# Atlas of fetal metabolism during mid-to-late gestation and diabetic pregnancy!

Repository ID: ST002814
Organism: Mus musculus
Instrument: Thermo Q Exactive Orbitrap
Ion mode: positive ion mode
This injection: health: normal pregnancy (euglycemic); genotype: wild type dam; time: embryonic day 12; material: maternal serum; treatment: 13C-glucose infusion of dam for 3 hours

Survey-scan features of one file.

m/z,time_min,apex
188.0614,5.25,4.6e4
135.1144,5.25,4.3e4
428.0795,5.25,4.2e4
188.0973,5.25,3.9e4
807.5692,5.25,3.1e4
187.1803,5.25,3.0e4
138.0718,5.25,2.9e4
285.1547,5.25,2.7e4
410.1228,5.25,2.5e4
142.0648,5.25,2.5e4
138.0978,5.25,2.4e4
212.1638,5.25,2.3e4
301.1496,5.25,2.2e4
97.9916,5.25,1.8e4
261.0839,5.30,2.8e5
114.0550,5.30,1.6e5
613.1712,5.30,1.4e5
201.0816,5.30,1.3e5
483.1180,5.30,1.3e5
336.0866,5.30,1.2e5
157.0604,5.30,1.1e5
159.0761,5.30,1.1e5
469.1317,5.30,9.6e4
134.1333,5.30,9.4e4
205.0627,5.30,8.0e4
316.1688,5.30,8.0e4
200.9787,5.30,7.8e4
605.1853,5.30,4.9e4
201.0703,5.30,4.3e4
199.0631,5.30,3.5e4
313.1585,5.30,3.3e4
205.0813,5.30,3.3e4
839.2028,5.30,3.2e4
201.0365,5.30,3.1e4
691.1483,5.30,3.0e4
232.1174,5.30,2.9e4
212.1153,5.30,2.8e4
342.1473,5.30,2.6e4
329.0039,5.30,2.4e4
202.1433,5.30,2.3e4
759.5694,5.30,2.1e4
371.1563,5.35,2.3e5
232.0938,5.35,1.6e5
623.1229,5.35,1.5e5
201.0194,5.35,1.5e5
119.0703,5.35,1.4e5
201.0625,5.35,1.3e5
261.1436,5.35,1.2e5
201.0862,5.35,1.2e5
400.2431,5.35,8.4e4
82.9890,5.35,6.0e4
246.1094,5.35,5.7e4
201.0397,5.35,5.4e4
382.0915,5.35,5.0e4
347.1204,5.35,4.8e4
487.0589,5.35,4.1e4
612.1749,5.35,4.1e4
469.0485,5.35,3.7e4
359.1200,5.35,3.6e4
405.1684,5.35,3.2e4
447.0372,5.35,2.8e4
196.0800,5.35,2.5e4
142.0860,5.35,2.5e4
111.0554,5.35,2.3e4
444.1363,5.41,2.7e5
279.0287,5.41,2.4e5
239.0074,5.41,2.1e5
409.0817,5.41,1.8e5
164.0914,5.41,1.7e5
431.0634,5.41,1.7e5
212.0632,5.41,1.5e5
631.1088,5.41,1.1e5
439.0521,5.41,1.1e5
501.0550,5.41,9.0e4
322.0514,5.41,8.8e4
412.1387,5.41,8.8e4
193.1180,5.41,8.6e4
101.0600,5.41,7.1e4
165.0308,5.41,6.6e4
408.0861,5.41,5.6e4
295.1281,5.41,4.9e4
276.0835,5.41,4.9e4
443.0523,5.41,4.6e4
639.0892,5.41,4.2e4
359.1835,5.41,3.9e4
483.0445,5.41,3.8e4
630.1114,5.41,3.4e4
512.1448,5.41,3.3e4
342.1302,5.41,2.9e4
183.0415,5.41,2.9e4
455.1789,5.41,2.8e4
192.0863,5.41,2.7e4
298.2732,5.41,2.5e4
188.1277,5.46,1.5e5
204.0862,5.46,1.2e5
212.1760,5.46,1.1e5
185.1645,5.46,1.0e5
445.0597,5.46,1.0e5
200.9739,5.46,7.9e4
166.1071,5.46,6.4e4
351.1750,5.46,5.8e4
212.0525,5.46,5.1e4
509.0408,5.46,4.9e4
527.0515,5.46,4.5e4
201.0904,5.46,4.2e4
201.0130,5.46,4.1e4
287.0146,5.46,4.0e4
634.1655,5.46,3.8e4
430.0672,5.46,3.8e4
194.0479,5.46,3.5e4
450.0948,5.46,3.5e4
246.1330,5.46,3.2e4
642.1504,5.46,2.9e4
188.0913,5.46,2.6e4
104.0988,5.46,2.6e4
193.1332,5.46,2.3e4
198.1234,5.46,2.3e4
160.9662,5.46,2.3e4
130.0610,5.46,2.1e4
104.0744,5.46,2.0e4
189.1481,5.46,2.0e4
321.0552,5.46,1.9e4
147.1124,5.46,1.8e4
282.1188,5.51,2.7e5
278.1226,5.51,2.4e5
816.2196,5.51,2.1e5
212.1265,5.51,1.8e5
645.1049,5.51,1.7e5
182.1019,5.51,1.5e5
518.1747,5.51,1.4e5
526.1604,5.51,1.4e5
222.0966,5.51,1.3e5
504.3224,5.51,1.2e5
212.1052,5.51,1.2e5
529.2174,5.51,8.5e4
212.1032,5.51,7.9e4
158.0444,5.51,7.4e4
327.0070,5.51,6.4e4
142.0972,5.51,5.2e4
399.3569,5.51,5.0e4
146.0267,5.51,4.7e4
653.0903,5.51,4.7e4
263.2360,5.51,4.2e4
118.0686,5.51,4.1e4
496.3384,5.51,4.1e4
782.5664,5.51,3.8e4
201.0657,5.51,3.7e4
661.0773,5.51,3.2e4
129.1021,5.51,3.2e4
386.1659,5.51,2.8e4
220.1173,5.51,2.4e4
206.1384,5.51,2.3e4
111.0207,5.51,2.1e4
396.1073,5.56,2.5e5
130.1589,5.56,2.0e5
118.0520,5.56,1.7e5
212.0840,5.56,1.4e5
284.1425,5.56,6.2e4
249.1074,5.56,6.1e4
318.0659,5.56,5.7e4
298.0945,5.56,5.5e4
282.1538,5.56,5.5e4
212.1364,5.56,5.2e4
130.1015,5.56,4.6e4
154.0440,5.56,3.8e4
260.1121,5.56,3.4e4
656.1461,5.56,3.4e4
212.0779,5.56,3.3e4
281.1328,5.56,3.3e4
244.1174,5.56,3.3e4
461.0336,5.56,3.1e4
127.0501,5.56,2.9e4
104.0590,5.56,2.8e4
186.0758,5.56,2.6e4
432.2365,5.56,2.6e4
147.0471,5.56,2.6e4
104.0427,5.56,2.4e4
118.0959,5.56,2.4e4
657.2005,5.56,2.0e4
151.1114,5.56,1.9e4
401.2464,5.56,1.6e4
212.0597,5.61,1.7e5
356.2167,5.61,1.6e5
118.0818,5.61,1.4e5
422.1036,5.61,1.3e5
292.1495,5.61,6.9e4
84.0812,5.61,6.3e4
272.0885,5.61,5.7e4
245.0760,5.61,5.6e4
339.1750,5.61,4.8e4
217.1541,5.61,4.1e4
408.1069,5.61,3.7e4
500.0805,5.61,3.4e4
216.1225,5.61,2.9e4
188.1025,5.61,2.9e4
667.0859,5.61,2.4e4
316.1606,5.61,2.3e4
120.0928,5.61,2.2e4
304.1381,5.61,2.1e4
341.1729,5.66,2.5e5
